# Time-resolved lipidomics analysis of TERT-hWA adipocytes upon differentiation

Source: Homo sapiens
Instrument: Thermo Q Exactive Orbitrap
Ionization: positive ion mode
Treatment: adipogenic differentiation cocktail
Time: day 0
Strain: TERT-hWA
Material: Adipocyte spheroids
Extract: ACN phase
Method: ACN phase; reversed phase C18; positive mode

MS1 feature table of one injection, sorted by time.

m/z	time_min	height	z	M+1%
405.3002	5.91	6.9e4	-	-
427.2825	5.91	5.2e4	-	-
283.2262	5.91	3.1e4	-	-
871.5619	5.96	7.8e4	-	-
1131.6161	5.96	5.1e4	-	-
1110.6857	5.96	4.8e4	-	-
472.4882	5.96	3.5e4	-	-
483.2914	6.00	4.4e4	-	-
541.4507	6.00	3.3e4	-	-
298.3108	6.00	3.0e4	-	-
290.1600	6.00	2.6e4	-	-
563.3703	6.05	1.0e5	-	-
520.3636	6.05	6.5e4	-	-
286.9074	6.05	6.3e4	-	-
583.2956	6.05	4.5e4	-	-
1103.6218	6.05	4.0e4	-	-
278.2692	6.05	3.6e4	-	-
253.2161	6.05	3.3e4	-	-
381.3410	6.05	2.7e4	-	-
532.3922	6.09	1.1e5	-	-
772.6153	6.09	9.8e4	-	-
708.8208	6.09	5.6e4	-	-
371.1013	6.09	4.3e4	-	-
506.2101	6.09	3.7e4	-	-
518.3764	6.14	8.4e4	-	-
299.2583	6.14	3.5e4	-	-
688.7634	6.14	3.3e4	-	-
411.1725	6.14	3.2e4	-	-
606.7877	6.14	2.9e4	-	-
546.4078	6.18	1.2e5	-	-
490.3452	6.18	1.1e5	1	38
728.5889	6.18	1.0e5	-	-
522.3116	6.18	9.9e4	1	34
478.4105	6.18	6.8e4	-	-
276.1193	6.18	5.1e4	-	-
552.7886	6.18	4.1e4	-	-
482.3246	6.18	3.3e4	-	-
504.3218	6.18	3.2e4	-	-
730.2457	6.23	1.4e5	-	-
453.8613	6.23	3.3e4	-	-
369.1890	6.23	2.8e4	-	-
323.1467	6.23	2.8e4	-	-
967.5913	6.27	1.2e5	1	66
990.6677	6.27	7.3e4	1	62
831.5752	6.27	6.2e4	1	62
536.4525	6.27	4.1e4	-	-
252.1810	6.27	3.5e4	-	-
684.5631	6.32	9.6e4	-	-
375.0667	6.32	3.8e4	-	-
834.7659	6.32	3.4e4	-	-
421.8889	6.36	2.9e4	-	-
259.1523	6.36	2.7e4	-	-
640.5364	6.40	1.1e5	-	-
376.3424	6.40	3.6e4	-	-
327.1782	6.40	3.4e4	-	-
680.4811	6.40	3.2e4	-	-
964.7855	6.40	3.1e4	-	-
434.3850	6.40	2.7e4	-	-
408.3322	6.40	2.6e4	-	-
320.2435	6.49	2.7e4	-	-
531.3114	6.54	1.3e5	-	-
596.5103	6.54	1.0e5	-	-
777.8128	6.54	3.1e4	-	-
295.1155	6.54	2.9e4	-	-
399.3474	6.54	2.8e4	-	-
604.4498	6.63	1.2e5	-	-
425.3056	6.63	1.1e5	-	-
450.3375	6.63	1.1e5	-	-
480.1582	6.63	2.8e4	-	-
374.2542	6.63	2.5e4	-	-
470.3637	6.67	1.3e5	1	39
496.8269	6.67	4.0e4	-	-
280.2122	6.67	3.2e4	-	-
352.1031	6.67	2.9e4	-	-
314.2326	6.67	2.7e4	-	-
442.8275	6.67	2.5e4	-	-
280.0970	6.67	2.3e4	-	-
552.4841	6.71	1.1e5	-	-
326.3420	6.71	9.8e4	-	-
323.1905	6.71	3.3e4	-	-
283.1905	6.71	3.2e4	-	-
356.3529	6.71	2.6e4	-	-
317.8858	6.76	3.6e4	-	-
328.2484	6.80	3.3e4	-	-
421.8893	6.80	2.9e4	-	-
385.1539	6.80	2.9e4	-	-
400.2329	6.80	2.6e4	-	-
508.4580	6.84	1.1e5	-	-
309.2839	6.84	2.8e4	-	-
316.1756	6.84	2.7e4	-	-
504.8591	6.89	1.3e5	-	-
285.2427	6.89	2.4e4	-	-
471.2878	6.93	1.4e5	1	31
360.3239	6.93	1.1e5	-	-
494.3536	6.93	3.8e4	-	-
257.0997	6.98	2.8e4	-	-
476.9059	6.98	2.5e4	-	-
488.3952	7.02	1.5e5	1	31
464.4314	7.02	9.2e4	-	-
377.3266	7.02	3.1e4	-	-
516.4267	7.07	1.5e5	1	30
575.3739	7.07	1.4e5	1	56
493.3507	7.07	1.3e5	-	-
620.4322	7.07	6.7e4	-	-
509.3253	7.07	4.7e4	-	-
406.2442	7.07	3.9e4	-	-
336.2384	7.07	3.6e4	-	-
393.2879	7.07	3.6e4	-	-
259.2055	7.07	2.9e4	-	-
360.2382	7.11	4.3e4	-	-
348.2384	7.11	4.1e4	-	-
294.1918	7.11	4.0e4	-	-
445.3316	7.11	3.6e4	-	-
332.2434	7.11	3.4e4	-	-
295.1155	7.11	2.8e4	-	-
371.1015	7.16	4.6e4	-	-
490.3892	7.16	3.7e4	-	-
759.5022	7.16	3.6e4	-	-
404.2648	7.16	3.5e4	-	-
292.2121	7.16	3.5e4	-	-
427.8470	7.16	3.4e4	-	-
563.8217	7.16	2.9e4	-	-
326.2688	7.16	2.8e4	-	-
296.2073	7.16	2.5e4	-	-
580.2287	7.20	1.4e5	1	55
1187.6816	7.20	7.5e4	-	-
284.2223	7.20	3.4e4	-	-
436.4002	7.20	2.7e4	-	-
710.4911	7.25	1.2e5	-	-
420.4053	7.25	8.7e4	-	-
448.4003	7.25	5.3e4	-	-
340.3578	7.25	3.8e4	-	-
672.5259	7.25	3.0e4	-	-
1138.7571	7.29	1.0e5	-	-
630.8051	7.29	6.6e4	1	40
307.8571	7.29	3.2e4	-	-
564.8144	7.29	3.0e4	-	-
672.7781	7.29	2.8e4	-	-
554.7855	7.29	2.6e4	-	-
682.8068	7.34	7.8e4	-	-
684.8039	7.34	5.1e4	-	-
373.0698	7.34	4.1e4	-	-
316.1756	7.34	2.9e4	-	-
510.3562	7.38	9.5e4	-	-
549.4715	7.38	5.1e4	-	-
468.8908	7.38	3.8e4	-	-
534.4526	7.42	8.5e4	-	-
521.4403	7.42	3.4e4	-	-
702.5367	7.42	3.4e4	-	-
393.2877	7.42	3.3e4	-	-
492.3679	7.42	3.3e4	-	-
680.4813	7.42	3.2e4	-	-
859.6068	7.47	1.2e5	1	59
534.3950	7.47	1.1e5	1	54
378.9008	7.47	6.7e4	-	-
752.7911	7.47	4.6e4	-	-
418.8100	7.47	3.2e4	-	-
447.3798	7.47	3.0e4	-	-
400.2335	7.47	3.0e4	-	-
376.3788	7.51	5.6e4	-	-
266.1390	7.51	3.3e4	-	-
267.2684	7.51	2.8e4	-	-
572.8470	7.56	9.2e4	-	-
259.2054	7.56	2.9e4	-	-
571.3789	7.60	5.8e4	-	-
606.7878	7.60	3.3e4	-	-
472.4377	7.65	6.5e4	-	-
392.2653	7.65	2.8e4	-	-
330.1703	7.69	3.0e4	-	-
283.1754	7.69	2.9e4	-	-
368.8718	7.69	2.7e4	-	-
307.3038	7.69	2.5e4	-	-
604.7905	7.73	4.2e4	-	-
344.2071	7.73	2.9e4	-	-
377.3269	7.73	2.8e4	-	-
279.1798	7.73	2.5e4	-	-
548.4681	7.78	1.3e5	-	-
520.4369	7.78	9.2e4	-	-
307.1902	7.78	4.9e4	-	-
290.1601	7.78	3.4e4	-	-
330.3005	7.78	3.0e4	-	-
311.1844	7.78	2.6e4	-	-
750.7942	7.82	6.3e4	-	-
495.8342	7.82	3.3e4	-	-
834.7657	7.82	3.3e4	-	-
541.4511	7.87	3.1e4	-	-
281.1652	7.87	2.9e4	-	-
281.2111	7.87	2.7e4	-	-
366.2640	7.87	2.6e4	-	-
499.3191	7.91	1.4e5	1	36
463.3193	7.91	8.4e4	1	34
536.1663	7.91	6.0e4	-	-
295.9427	7.91	2.8e4	-	-
589.3896	7.96	9.0e4	-	-
778.5386	7.96	6.4e4	1	46
448.4366	7.96	5.4e4	-	-
295.1155	7.96	2.9e4	-	-
564.8148	7.96	2.8e4	-	-
408.9186	8.00	3.5e4	-	-
536.8791	8.00	2.9e4	-	-
283.9733	8.00	2.5e4	-	-
902.5764	8.04	9.5e4	1	48
309.1675	8.04	3.0e4	-	-
256.1548	8.04	2.7e4	-	-
776.8074	8.09	4.2e4	-	-
340.9307	8.09	3.3e4	-	-
620.7765	8.09	3.0e4	-	-
537.1670	8.09	2.8e4	-	-
830.8090	8.09	2.7e4	-	-
271.1896	8.09	2.4e4	-	-
640.8342	8.13	7.0e4	-	-
804.5532	8.13	5.3e4	-	-
283.1905	8.13	3.0e4	-	-
582.8633	8.13	2.8e4	-	-
281.1364	8.13	2.7e4	-	-
325.1996	8.13	2.6e4	-	-
297.1684	8.13	2.6e4	-	-
476.9060	8.18	3.1e4	-	-
489.8767	8.18	2.9e4	-	-
265.1426	8.18	2.5e4	-	-
537.3564	8.22	8.2e4	-	-
820.7790	8.22	3.2e4	-	-
283.1155	8.27	2.8e4	-	-
393.3394	8.31	6.9e4	-	-
497.3613	8.31	5.4e4	-	-
284.2223	8.31	2.9e4	-	-
271.0330	8.36	7.4e4	-	-
475.3791	8.36	5.5e4	-	-
445.3355	8.36	4.7e4	-	-
964.7857	8.36	4.7e4	-	-
483.2916	8.36	4.2e4	-	-
672.7782	8.36	3.0e4	-	-
272.9450	8.36	2.6e4	-	-
327.1418	8.40	5.8e4	-	-
325.1626	8.40	4.1e4	-	-
371.1014	8.40	3.1e4	-	-
319.2242	8.40	3.0e4	-	-
480.1584	8.40	2.9e4	-	-
427.2460	8.40	2.9e4	-	-
344.0349	8.40	2.8e4	-	-
762.8205	8.45	4.0e4	-	-
377.3271	8.45	2.8e4	-	-
852.5603	8.49	8.6e4	-	-
830.5772	8.49	8.1e4	1	42
766.7789	8.49	4.0e4	-	-
381.1889	8.49	3.1e4	-	-
678.5078	8.54	4.4e4	-	-
724.5079	8.58	1.2e5	1	42
569.3858	8.58	8.4e4	-	-
754.5396	8.58	6.0e4	-	-
679.4503	8.58	5.7e4	-	-
701.4325	8.58	4.6e4	-	-
696.4764	8.58	4.3e4	-	-
322.2955	8.67	2.9e4	-	-
874.5587	8.71	8.6e4	1	56
404.4104	8.71	4.4e4	-	-
336.2384	8.71	4.1e4	-	-
292.2122	8.71	2.8e4	-	-
922.5008	8.76	1.1e5	-	-
787.6199	8.76	8.9e4	-	-
777.5392	8.76	7.4e4	1	43
763.5375	8.76	5.3e4	-	-
393.2878	8.76	3.2e4	-	-
308.2073	8.76	3.2e4	-	-
392.2655	8.76	3.1e4	-	-
283.1156	8.76	3.0e4	-	-
283.1756	8.80	2.9e4	-	-
346.0321	8.80	2.4e4	-	-
259.1524	8.89	3.2e4	-	-
340.2120	8.89	3.1e4	-	-
603.4055	8.94	1.5e5	1	40
648.4632	8.94	1.3e5	-	-
625.3872	8.94	1.1e5	-	-
481.4737	8.94	4.8e4	-	-
259.2055	8.94	3.4e4	-	-
803.5439	8.98	3.6e4	-	-
343.1732	8.98	2.9e4	-	-
374.2540	8.98	2.8e4	-	-
330.1703	9.02	3.4e4	-	-
499.2895	9.07	5.5e4	-	-
752.7915	9.07	3.8e4	-	-
399.2505	9.07	3.1e4	-	-
802.5367	9.07	3.0e4	-	-
344.0351	9.11	2.7e4	-	-
285.2427	9.11	2.5e4	-	-
301.9005	9.16	4.6e4	-	-
606.7880	9.16	3.2e4	-	-
787.8422	9.16	2.9e4	-	-
356.9100	9.16	2.8e4	-	-
757.5585	9.20	1.2e5	-	-
768.5549	9.20	4.5e4	-	-
692.5235	9.20	4.4e4	-	-
406.2443	9.20	3.7e4	-	-
280.2486	9.20	2.7e4	-	-
297.1688	9.20	2.6e4	-	-
909.5475	9.25	1.5e5	-	-
627.5357	9.25	9.8e4	-	-
691.4858	9.25	4.5e4	-	-
337.2349	9.25	4.4e4	-	-
348.3476	9.25	3.5e4	-	-
784.5776	9.25	3.3e4	-	-
484.8012	9.25	3.1e4	-	-
283.1904	9.25	3.0e4	-	-
281.1365	9.25	2.9e4	-	-
311.1846	9.25	2.8e4	-	-
794.5710	9.29	6.3e4	1	40
327.3819	9.29	3.5e4	-	-
319.2847	9.29	3.0e4	-	-
377.3269	9.29	3.0e4	-	-
604.7907	9.29	3.0e4	-	-
392.2655	9.29	2.9e4	-	-
271.1899	9.29	2.7e4	-	-
479.3949	9.33	3.7e4	-	-
325.1996	9.33	3.5e4	-	-
309.1678	9.33	2.9e4	-	-
541.4512	9.38	4.1e4	-	-
366.2640	9.38	3.0e4	-	-
563.8221	9.38	2.8e4	-	-
616.8163	9.42	6.2e4	-	-
906.8271	9.42	4.8e4	-	-
719.8548	9.42	3.6e4	-	-
381.1889	9.42	3.5e4	-	-
257.0998	9.42	2.9e4	-	-
718.5391	9.47	1.5e5	1	44
757.4447	9.47	1.3e5	1	51
832.5860	9.47	1.3e5	1	56
760.2019	9.47	1.1e5	1	63
572.4893	9.47	9.4e4	-	-
565.3877	9.47	5.9e4	-	-
762.5293	9.47	4.9e4	-	-
495.8344	9.47	3.4e4	-	-
830.8087	9.47	3.0e4	-	-
592.4583	9.51	1.4e5	-	-
738.5230	9.51	8.5e4	-	-
780.5205	9.51	7.8e4	-	-
666.6045	9.51	6.3e4	-	-
297.1853	9.51	6.2e4	-	-
641.8381	9.51	5.4e4	-	-
385.1842	9.51	3.9e4	-	-
284.2223	9.51	3.2e4	-	-
635.8795	9.51	2.9e4	-	-
640.5883	9.56	9.0e4	-	-
267.1206	9.56	5.8e4	-	-
964.7861	9.56	4.1e4	-	-
332.9159	9.56	4.0e4	-	-
569.4740	9.56	3.7e4	-	-
820.7787	9.56	3.5e4	-	-
583.8799	9.60	6.6e4	-	-
709.8257	9.60	4.1e4	-	-
411.1727	9.60	3.6e4	-	-
771.5732	9.60	3.5e4	-	-
364.3062	9.60	3.0e4	-	-
1032.7741	9.60	2.9e4	-	-
283.1755	9.60	2.5e4	-	-
896.7980	9.64	5.7e4	-	-
776.8079	9.64	4.1e4	-	-
400.9034	9.64	3.9e4	-	-
352.1031	9.64	3.8e4	-	-
777.8129	9.64	3.7e4	-	-
295.1156	9.64	3.7e4	-	-
381.3413	9.64	3.4e4	-	-
828.8105	9.69	8.7e4	-	-
790.5397	9.69	6.2e4	-	-
283.1523	9.69	5.1e4	-	-
324.2749	9.69	3.5e4	-	-
770.5698	9.74	8.0e4	-	-
788.5447	9.74	6.8e4	-	-
764.5236	9.74	6.2e4	-	-
261.1102	9.74	6.1e4	-	-
764.5593	9.74	4.4e4	-	-
781.6456	9.74	4.3e4	-	-
367.1733	9.74	3.8e4	-	-
252.1811	9.74	3.5e4	-	-
267.2319	9.74	2.9e4	-	-
308.2071	9.78	4.2e4	-	-
352.2483	9.78	3.8e4	-	-
326.2541	9.78	3.4e4	-	-
297.1685	9.78	2.9e4	-	-
312.2530	9.82	4.9e4	-	-
299.2583	9.82	4.3e4	-	-
292.2122	9.82	2.8e4	-	-
793.5462	9.87	6.4e4	-	-
818.5880	9.87	6.0e4	-	-
776.6055	9.87	5.0e4	-	-
339.1418	9.87	4.4e4	-	-
1032.5802	9.87	4.3e4	-	-
309.2835	9.87	3.6e4	-	-
338.3419	9.87	3.6e4	-	-
297.1312	9.87	3.5e4	-	-
317.1359	9.87	3.0e4	-	-
804.5513	9.92	1.5e5	1	41
830.5675	9.92	1.3e5	1	57
896.6042	9.92	9.8e4	1	50
964.5909	9.92	7.5e4	-	-
759.6212	9.92	5.8e4	-	-
728.5213	9.92	5.4e4	-	-
420.2601	9.92	4.1e4	-	-
290.1601	9.92	4.0e4	-	-
369.1889	9.92	4.0e4	-	-
404.2648	9.92	3.7e4	-	-
